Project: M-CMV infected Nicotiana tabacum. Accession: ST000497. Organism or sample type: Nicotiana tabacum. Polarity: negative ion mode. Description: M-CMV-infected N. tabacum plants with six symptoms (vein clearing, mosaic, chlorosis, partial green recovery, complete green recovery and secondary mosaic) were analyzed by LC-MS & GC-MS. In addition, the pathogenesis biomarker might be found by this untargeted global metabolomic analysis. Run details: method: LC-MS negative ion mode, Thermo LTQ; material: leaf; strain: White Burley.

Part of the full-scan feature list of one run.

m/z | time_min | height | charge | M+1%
736.7 | 6.02 | 3.6e3 | 1 | 56
535.7 | 6.02 | 3.1e3 | - | -
505.2 | 6.02 | 2.6e3 | - | -
681.4 | 6.02 | 2.2e3 | - | -
738.7 | 6.02 | 2.0e3 | - | -
278.4 | 6.02 | 1.8e3 | - | -
609.3 | 6.02 | 1.7e3 | - | -
892.0 | 6.02 | 1.7e3 | - | -
211.2 | 6.02 | 1.5e3 | - | -
451.6 | 6.02 | 1.4e3 | - | -
809.6 | 6.02 | 1.4e3 | - | -
562.7 | 6.03 | 7.2e3 | 1 | 48
437.5 | 6.03 | 5.6e3 | - | -
113.0 | 6.03 | 4.1e3 | - | -
502.6 | 6.03 | 2.8e3 | - | -
465.6 | 6.03 | 2.7e3 | - | -
508.7 | 6.03 | 2.6e3 | - | -
645.2 | 6.03 | 2.5e3 | - | -
427.3 | 6.03 | 2.1e3 | - | -
536.7 | 6.03 | 1.9e3 | - | -
189.1 | 6.03 | 1.8e3 | - | -
545.6 | 6.03 | 1.2e3 | - | -
886.8 | 6.03 | 7.2e3 | - | -
943.2 | 6.03 | 3.0e3 | - | -
553.5 | 6.03 | 2.2e3 | - | -
462.5 | 6.03 | 2.2e3 | - | -
552.5 | 6.03 | 2.2e3 | - | -
569.5 | 6.03 | 2.0e3 | - | -
951.4 | 6.03 | 1.9e3 | - | -
226.3 | 6.03 | 1.9e3 | - | -
753.7 | 6.03 | 1.8e3 | - | -
95.9 | 6.03 | 1.7e3 | - | -
387.1 | 6.03 | 1.7e3 | - | -
979.1 | 6.03 | 1.4e3 | - | -
361.5 | 6.03 | 1.4e3 | - | -
929.4 | 6.04 | 5.9e3 | 1 | 61
652.9 | 6.04 | 3.5e3 | - | -
953.5 | 6.04 | 2.3e3 | 1 | 75
412.7 | 6.04 | 2.0e3 | - | -
327.4 | 6.05 | 4.8e3 | - | -
